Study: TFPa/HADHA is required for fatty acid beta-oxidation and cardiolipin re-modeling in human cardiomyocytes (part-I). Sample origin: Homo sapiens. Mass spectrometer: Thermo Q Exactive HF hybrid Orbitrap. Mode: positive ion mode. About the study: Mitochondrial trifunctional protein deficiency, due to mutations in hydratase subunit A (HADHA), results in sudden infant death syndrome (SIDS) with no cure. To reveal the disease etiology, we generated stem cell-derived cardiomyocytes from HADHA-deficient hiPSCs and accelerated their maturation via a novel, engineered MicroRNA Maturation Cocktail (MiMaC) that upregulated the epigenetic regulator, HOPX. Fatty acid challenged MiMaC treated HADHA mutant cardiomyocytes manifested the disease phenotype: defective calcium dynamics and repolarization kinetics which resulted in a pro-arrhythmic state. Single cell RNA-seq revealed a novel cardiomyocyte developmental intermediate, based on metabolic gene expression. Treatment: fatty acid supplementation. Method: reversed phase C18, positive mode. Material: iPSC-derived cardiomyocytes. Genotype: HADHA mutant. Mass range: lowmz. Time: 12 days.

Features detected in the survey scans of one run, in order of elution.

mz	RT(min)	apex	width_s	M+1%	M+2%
984.8067	10.81	6.4e5	5	-	-
1032.8871	10.81	6.4e5	10	-	-
1048.9269	10.81	3.7e5	6	68	-
931.7711	10.81	3.2e5	3	-	-
889.7622	10.81	3.0e5	3	-	-
965.7304	10.81	2.9e5	3	-	-
214.0801	10.82	9.9e5	3	-	-
131.1623	10.82	3.3e6	6	-	-
720.6655	10.84	1.3e6	4	72	-
992.7493	10.84	3.2e5	4	-	-
750.5580	10.84	2.7e5	6	-	-
192.1383	10.85	4.6e5	3	-	-
153.1385	10.85	2.4e5	2	-	-
350.2543	10.85	3.2e5	5	-	-
121.0284	10.85	2.7e5	10	-	-
1012.9261	10.86	2.8e6	5	64	27
232.2038	10.86	1.2e6	5	24	-
984.8954	10.86	1.0e6	5	60	-
1057.8991	10.86	8.2e5	4	35	-
232.4546	10.86	7.9e5	5	-	-
232.2113	10.86	7.4e5	5	-	-
950.7651	10.86	5.7e5	5	22	-
937.8398	10.86	4.9e5	3	-	-
232.4620	10.86	4.7e5	6	-	-
936.7949	10.86	3.9e5	7	-	-
782.7595	10.86	3.6e5	3	63	-
663.4527	10.86	2.3e5	4	-	-
970.8771	10.87	5.5e5	4	82	-
269.2263	10.87	4.6e5	4	-	-
991.7465	10.87	4.2e5	8	-	-
992.8631	10.87	4.2e5	5	81	-
722.6730	10.87	3.1e5	3	-	-
1001.7793	10.87	2.6e5	5	-	-
535.5088	10.88	2.8e5	4	-	-
564.5437	10.88	2.2e5	7	-	-
132.1656	10.88	2.2e5	4	-	-
132.1382	10.89	1.1e6	107	-	-
1056.8959	10.89	7.7e5	6	-	-
949.7615	10.89	7.6e5	6	-	-
928.9420	10.89	6.5e5	5	74	-
464.3733	10.89	2.8e5	3	-	-
959.8640	10.89	2.1e5	6	-	-
808.7747	10.90	1.8e6	5	47	-
838.7856	10.90	1.5e6	5	59	16
238.7076	10.90	8.5e5	7	20	-
874.7876	10.90	7.9e5	4	64	-
939.9095	10.90	7.9e5	3	61	-
238.9583	10.90	6.0e5	7	-	-
238.7152	10.90	5.3e5	7	-	-
868.8257	10.90	5.1e5	2	-	-
746.6817	10.90	5.0e5	6	75	-
1010.9093	10.90	4.8e5	9	-	-
839.7450	10.90	4.8e5	5	-	-
953.9238	10.90	4.0e5	2	-	-
1001.9195	10.90	4.0e5	4	-	-
238.9660	10.90	3.8e5	7	-	-
587.5395	10.90	3.0e5	4	-	-
962.8525	10.90	3.0e5	4	-	-
1018.7647	10.90	2.6e5	3	-	-
813.7305	10.90	2.4e5	3	-	-
1038.9420	10.90	1.8e6	7	-	-
279.1523	10.90	7.0e5	5	-	-
561.5238	10.90	6.1e5	5	-	-
1040.9501	10.90	5.0e5	7	-	-
563.5399	10.90	4.4e5	3	-	-
976.7804	10.90	3.4e5	2	-	-
537.5241	10.91	4.6e5	4	-	-
149.0205	10.91	4.1e5	3	-	-
904.8685	10.91	3.8e5	4	89	-
955.7366	10.91	3.4e5	7	-	-
214.1007	10.92	7.4e5	5	-	-
279.1410	10.92	3.4e5	11	-	-
214.1475	10.92	2.4e5	3	-	-
233.1120	10.93	4.9e5	7	-	-
304.2094	10.93	4.2e5	7	-	-
840.7494	10.93	2.9e5	3	-	-
589.5547	10.93	2.2e5	3	-	-
1039.9463	10.94	1.3e6	8	-	-
916.8317	10.94	1.1e6	9	71	29
865.7607	10.94	5.6e5	5	63	-
130.1636	10.94	3.5e5	2	-	-
562.5272	10.94	3.1e5	2	-	-
1017.7619	10.94	3.0e5	2	-	-
170.0964	10.94	2.5e5	7	-	-
415.2113	10.94	2.2e5	2	-	-
975.7770	10.95	5.8e5	3	-	-
955.9648	10.95	3.7e5	6	-	-
996.8930	10.95	3.5e5	4	69	-
1011.9121	10.95	3.5e5	6	-	-
166.0975	10.95	2.5e5	2	-	-
167.0338	10.95	6.9e5	14	-	-
1051.9456	10.95	6.1e5	10	-	-
974.9029	10.95	3.3e5	3	-	-
1027.9357	10.95	2.6e5	6	-	-
480.3956	10.96	2.7e5	7	-	-
772.6963	10.96	2.7e5	4	35	-
214.1087	10.96	2.1e5	6	-	-
214.0739	10.97	3.9e5	7	-	-
135.0837	10.98	5.3e5	21	-	-
895.7729	10.98	2.6e5	7	-	-
908.7752	10.98	1.2e6	6	-	-
211.1935	10.98	7.0e5	15	-	-
889.7620	10.98	3.9e5	5	64	-
279.1450	10.98	3.3e5	7	-	-
653.5503	10.98	2.3e5	6	-	-
214.9524	10.99	2.1e5	2	-	-
915.7774	11.01	9.4e5	6	72	-
225.2092	11.01	4.8e5	11	-	-
130.1635	11.01	3.3e5	4	-	-
210.0841	11.01	2.3e5	10	-	-
152.0473	11.01	2.2e5	5	-	-
985.8192	11.01	2.2e6	8	73	29
492.4044	11.01	1.1e6	21	39	-
936.8400	11.01	9.5e5	9	-	-
1050.9423	11.01	7.8e5	10	-	-
1009.8900	11.01	6.3e5	9	-	-
1052.9483	11.01	2.3e5	3	-	-
224.2007	11.01	2.1e5	5	-	-
149.0163	11.01	2.1e5	5	-	-
353.2516	11.01	2.1e5	10	-	-
1011.8351	11.02	1.2e6	5	70	29
413.2661	11.02	8.6e5	5	31	-
1064.9575	11.02	5.4e5	8	64	32
1076.9586	11.02	4.1e5	4	-	-
393.2902	11.02	3.9e5	7	-	-
941.7932	11.02	3.4e5	3	55	-
1090.9726	11.02	2.4e5	4	81	-
436.3419	11.02	2.1e5	5	-	-
226.9514	11.03	3.3e5	5	-	-
213.1908	11.03	2.7e5	6	-	-
532.4394	11.03	2.6e5	6	-	-
151.0274	11.03	2.3e5	12	-	-
368.2700	11.03	2.2e5	3	-	-
323.1965	11.03	3.7e5	7	-	-
216.9227	11.03	3.0e5	4	-	-
214.1012	11.04	1.2e6	11	-	-
324.2168	11.04	8.9e5	17	-	-
338.2327	11.04	4.4e5	8	-	-
279.1770	11.04	3.3e5	10	-	-
1032.8951	11.05	2.6e6	7	77	36
937.8411	11.05	9.2e5	9	-	-
917.7922	11.05	7.8e5	4	61	-
891.7759	11.05	7.7e5	2	56	-
1077.9594	11.05	4.0e5	4	-	-
963.8582	11.05	4.0e5	10	24	-
1037.8506	11.05	3.9e5	4	51	20
947.8031	11.05	2.5e5	2	-	-
943.8507	11.06	1.1e6	5	-	-
968.8625	11.06	5.0e5	6	-	-
214.1053	11.06	3.8e5	6	-	-
247.1665	11.06	3.2e5	4	-	-
218.0845	11.06	2.2e5	3	-	-
857.7575	11.07	1.9e6	6	53	18
138.0913	11.07	2.9e5	2	-	-
942.8483	11.08	1.5e6	4	-	-
899.7455	11.08	5.9e5	4	-	-
856.8145	11.08	5.3e5	3	-	-
969.8665	11.08	3.9e5	5	-	-
210.0582	11.08	2.4e5	4	-	-
934.8780	11.09	1.9e6	6	50	-
936.8896	11.09	1.5e6	6	-	-
964.9167	11.09	1.0e6	6	-	-
1058.9089	11.09	7.1e5	7	-	-
213.1965	11.09	6.8e5	5	-	-
944.8541	11.09	4.9e5	4	-	-
213.2027	11.09	4.6e5	4	-	-
213.4475	11.09	4.1e5	4	-	-
938.9016	11.09	4.0e5	4	-	-
941.7314	11.09	3.5e5	7	-	-
982.9177	11.09	3.0e5	2	-	-
213.4530	11.09	2.4e5	4	-	-
950.9009	11.10	3.0e6	6	-	-
219.9509	11.10	1.5e6	5	-	-
605.5493	11.10	1.3e6	5	-	-
219.9578	11.10	9.3e5	5	-	-
580.5382	11.10	8.6e5	3	-	-
214.1477	11.10	6.4e5	4	-	-
919.8433	11.10	5.7e5	5	-	-
220.2020	11.10	4.5e5	5	-	-
909.8465	11.10	4.4e5	3	-	-
921.8666	11.10	2.7e5	6	-	-
937.8972	11.11	8.6e5	6	-	-
219.7002	11.12	2.4e6	5	-	-
226.2038	11.12	2.2e6	6	20	-
882.8291	11.12	1.8e6	5	-	-
219.7070	11.12	1.5e6	5	16	-
226.4546	11.12	1.4e6	6	-	-
579.5343	11.12	1.2e6	5	-	-
226.4618	11.12	8.6e5	6	-	-
946.8751	11.12	8.1e5	6	-	-
961.8974	11.12	7.4e5	5	-	-
900.7515	11.12	3.7e5	6	-	-
1016.9490	11.12	3.5e5	4	-	-
226.2111	11.13	1.4e6	6	23	-
577.5181	11.13	1.2e6	7	43	-
920.8587	11.13	7.0e5	6	-	-
951.9044	11.13	6.6e5	5	-	-
945.8583	11.13	4.7e5	5	-	-
139.1229	11.14	6.3e5	46	-	-
606.5548	11.14	5.2e5	5	-	-
884.7723	11.14	3.2e6	7	33	5
1014.9421	11.14	1.2e6	8	-	-
808.7744	11.14	9.3e5	4	-	-
603.5350	11.14	6.4e5	4	-	-
232.7077	11.14	6.1e5	7	-	-
925.7624	11.14	6.0e5	4	58	-
232.9587	11.14	4.5e5	7	-	-
232.7148	11.14	3.2e5	6	-	-
232.9652	11.14	2.7e5	5	-	-
938.8542	11.15	2.1e6	5	72	-
960.8940	11.15	1.2e6	6	-	-
551.5035	11.15	6.3e5	3	-	-
1059.9122	11.15	4.9e5	6	-	-
947.8802	11.16	4.3e5	7	-	-
967.7462	11.16	3.6e5	3	62	-
934.8659	11.17	6.5e5	2	-	-
940.8601	11.17	4.6e5	10	-	-
943.8073	11.17	3.6e5	3	52	-
604.5382	11.17	2.9e5	5	-	-
912.7956	11.17	2.3e5	3	-	-
240.2686	11.17	2.2e5	5	-	-
1015.9458	11.18	7.6e5	12	-	-
839.7458	11.18	6.2e5	3	53	-
809.7785	11.18	5.9e5	4	-	-
130.1613	11.18	4.8e5	12	-	-
986.9051	11.18	4.0e5	15	47	-
951.7753	11.18	2.8e5	4	-	-
190.0498	11.18	2.4e5	3	-	-
214.1011	11.19	9.3e5	8	-	-
865.7614	11.19	5.8e5	3	75	-
891.7769	11.19	5.5e5	4	84	-
670.6497	11.19	3.0e5	3	-	-
727.6366	11.20	5.6e5	4	66	-
696.6650	11.20	4.6e5	3	64	-
124.0870	11.20	3.5e5	27	-	-
214.0705	11.21	2.6e5	4	-	-
138.0913	11.21	2.2e5	4	-	-
964.8723	11.22	5.9e5	4	59	32
180.1594	11.22	4.9e5	25	-	-
502.3165	11.22	2.3e5	6	-	-
722.6811	11.22	2.8e6	4	57	19
153.1387	11.22	3.2e5	4	-	-
214.1016	11.23	1.1e6	6	-	-
130.1618	11.23	5.0e5	4	-	-
304.2125	11.23	3.4e5	7	-	-
589.5552	11.24	2.2e6	5	-	-
933.9046	11.24	1.1e6	6	30	-
845.7961	11.24	8.6e5	5	53	-
812.7974	11.24	6.4e5	5	-	-
839.8167	11.24	6.2e5	5	-	-
480.3956	11.24	2.7e5	18	-	-
793.7645	11.25	2.2e5	3	-	-
841.7619	11.26	3.1e6	6	57	18
537.5239	11.26	2.6e6	5	38	-
959.8734	11.26	2.5e6	6	-	-
906.8849	11.26	1.6e6	5	58	16
748.6965	11.26	1.0e6	5	61	16
590.5588	11.26	8.9e5	5	-	-
920.8998	11.26	7.0e5	6	-	-
819.7802	11.26	6.7e5	6	78	-
947.9200	11.26	6.1e5	5	-	-
239.2115	11.26	4.4e5	6	-	-
880.8693	11.26	4.2e5	5	56	-
279.1451	11.26	4.1e5	24	-	-
551.5036	11.26	4.0e5	4	-	-
816.7497	11.26	4.0e5	5	-	-
239.4625	11.26	3.2e5	5	-	-
578.5228	11.26	3.0e5	3	-	-
1019.7776	11.26	2.8e5	5	-	-
1054.9648	11.26	2.8e5	5	-	-
847.8037	11.26	2.6e5	4	-	-
239.2190	11.26	2.3e5	7	-	-
214.0322	11.27	2.4e5	7	-	-
894.8397	11.27	2.8e5	4	-	-
894.8831	11.27	2.3e5	3	-	-
815.7462	11.28	6.5e5	6	-	-
921.9036	11.28	4.8e5	5	35	-
1026.9422	11.29	1.9e6	6	77	26
985.8902	11.29	1.2e6	7	-	-
944.8636	11.29	2.9e5	5	69	-
897.7875	11.29	2.6e5	5	84	-
1078.9723	11.29	2.3e5	5	-	-
987.8349	11.30	2.5e6	6	54	18
892.8300	11.30	2.1e6	4	48	-
367.2672	11.30	2.0e6	28	-	-
492.4045	11.30	1.7e6	26	36	-
932.9011	11.30	1.5e6	6	-	-
1013.8508	11.30	1.1e6	10	62	26
1040.9577	11.30	1.0e6	6	84	32
918.8478	11.30	9.8e5	3	78	27
866.8152	11.30	8.7e5	3	54	19
946.9170	11.30	7.7e5	6	-	-
1052.9576	11.30	7.4e5	8	97	-
338.2326	11.30	6.5e5	21	-	-
1036.9174	11.30	5.6e5	10	46	-
1012.9224	11.30	5.0e5	3	54	-
1066.9733	11.30	4.8e5	5	77	17
464.3734	11.30	4.8e5	11	16	-
279.1410	11.30	4.6e5	25	-	-
977.7929	11.30	4.4e5	6	64	-
565.5550	11.30	3.7e5	3	49	-
149.0300	11.30	3.0e5	4	-	-
435.3218	11.30	2.9e5	10	-	-
655.5664	11.30	2.8e5	2	-	-
591.5689	11.30	2.7e5	4	-	-
1079.9761	11.30	2.6e5	4	-	-
210.0842	11.30	2.3e5	4	-	-
990.8869	11.30	2.3e5	3	-	-
774.7125	11.30	2.2e5	4	-	-
214.1087	11.31	2.3e5	5	-	-
135.0837	11.32	5.3e5	7	-	-
195.1573	11.32	2.7e5	22	-	-
325.2204	11.32	2.7e5	10	-	-
213.2302	11.32	2.6e5	9	-	-
1034.9108	11.32	1.4e6	8	-	-
917.7936	11.32	1.1e6	6	68	-
368.2700	11.32	2.8e5	7	-	-
938.8541	11.33	1.2e6	6	71	-
943.8091	11.33	4.8e5	5	62	-
130.1530	11.33	2.2e5	2	-	-
214.0702	11.34	3.3e5	6	-	-
1035.9138	11.35	1.1e6	9	-	-
214.1053	11.35	5.8e5	21	-	-
1039.8669	11.35	4.9e5	6	78	35
213.1909	11.35	2.8e5	11	-	-
214.0800	11.35	1.2e6	23	-	-
225.2092	11.35	5.9e5	20	-	-
214.1465	11.35	4.6e5	3	-	-
216.9227	11.38	4.4e5	10	-	-
265.1435	11.38	4.0e5	28	-	-
226.9513	11.38	3.9e5	11	-	-
984.9362	11.38	3.6e5	3	70	-
436.3419	11.38	2.8e5	8	-	-
579.2927	11.38	2.3e5	4	-	-
413.2661	11.39	2.0e6	9	27	-
919.8085	11.39	1.7e6	5	71	20
893.7926	11.39	1.0e6	9	63	21
211.1935	11.39	8.4e5	25	8	-
323.1965	11.39	5.4e5	13	-	-
317.1148	11.39	3.7e5	7	-	-
1061.9290	11.39	3.3e5	9	61	-
239.2246	11.39	2.6e5	7	-	-
324.2168	11.40	1.2e6	13	-	-
214.1016	11.41	1.2e6	18	-	-
214.1088	11.41	2.5e5	4	-	-
279.1771	11.41	3.7e5	24	-	-
998.9474	11.41	3.0e5	3	47	-
130.1638	11.42	3.1e5	21	-	-
338.3417	11.42	2.7e5	11	-	-
210.0584	11.42	2.3e5	4	-	-
213.2322	11.42	2.3e5	4	-	-
944.8628	11.43	2.5e5	2	-	-
214.9533	11.43	2.2e5	4	-	-
945.8225	11.44	5.7e5	7	64	28
1060.9270	11.44	3.8e5	9	-	-
192.1383	11.44	3.7e5	26	-	-
970.8773	11.44	2.4e5	3	48	-
963.8350	11.44	1.4e6	9	-	-
1028.9575	11.44	7.0e5	9	-	-
897.8258	11.44	2.2e5	4	-	-
988.9250	11.45	3.9e5	5	64	-
210.0842	11.45	2.8e5	7	-	-
940.8694	11.46	2.7e6	5	76	27
1002.9420	11.46	1.9e6	5	67	31
883.8421	11.46	1.1e6	4	-	-
964.9240	11.46	9.9e5	5	60	30
1016.9577	11.46	8.6e5	6	88	30
962.9076	11.46	6.2e5	5	62	-
233.2117	11.46	3.3e5	4	-	-
948.8915	11.46	3.0e5	4	67	-
954.7949	11.46	2.5e5	1	-	-
953.7910	11.46	2.4e5	4	-	-
607.5656	11.46	2.2e5	3	-	-
927.7771	11.46	3.3e5	6	90	-
969.7625	11.46	3.0e5	5	-	-
194.1175	11.46	2.5e5	3	-	-
885.7880	11.47	2.5e6	6	52	17
950.9112	11.47	1.7e6	5	74	23
990.9414	11.47	1.6e6	6	79	27
226.7078	11.47	5.1e5	5	-	-
1029.9618	11.47	4.7e5	8	52	-
605.5501	11.47	4.0e5	7	-	-
226.7149	11.47	3.1e5	5	-	-
226.9586	11.47	3.0e5	4	-	-
350.2541	11.47	2.4e5	3	-	-
220.2044	11.47	2.3e5	4	-	-
233.4627	11.47	2.2e5	4	-	-
226.9655	11.47	2.1e5	3	-	-
964.8363	11.48	9.5e5	11	-	-
1043.9760	11.48	2.4e5	7	39	-
884.8456	11.48	2.3e5	4	-	-
750.5578	11.48	2.2e5	4	-	-
214.0739	11.49	5.0e5	23	-	-
130.1647	11.51	3.1e5	16	-	-
1042.9732	11.51	3.7e5	7	-	-
989.8506	11.52	9.8e5	6	79	22
893.7930	11.52	5.3e5	4	58	-
352.2481	11.53	1.1e6	25	24	-
965.8404	11.53	3.2e5	4	-	-
317.1147	11.53	2.8e5	3	-	-
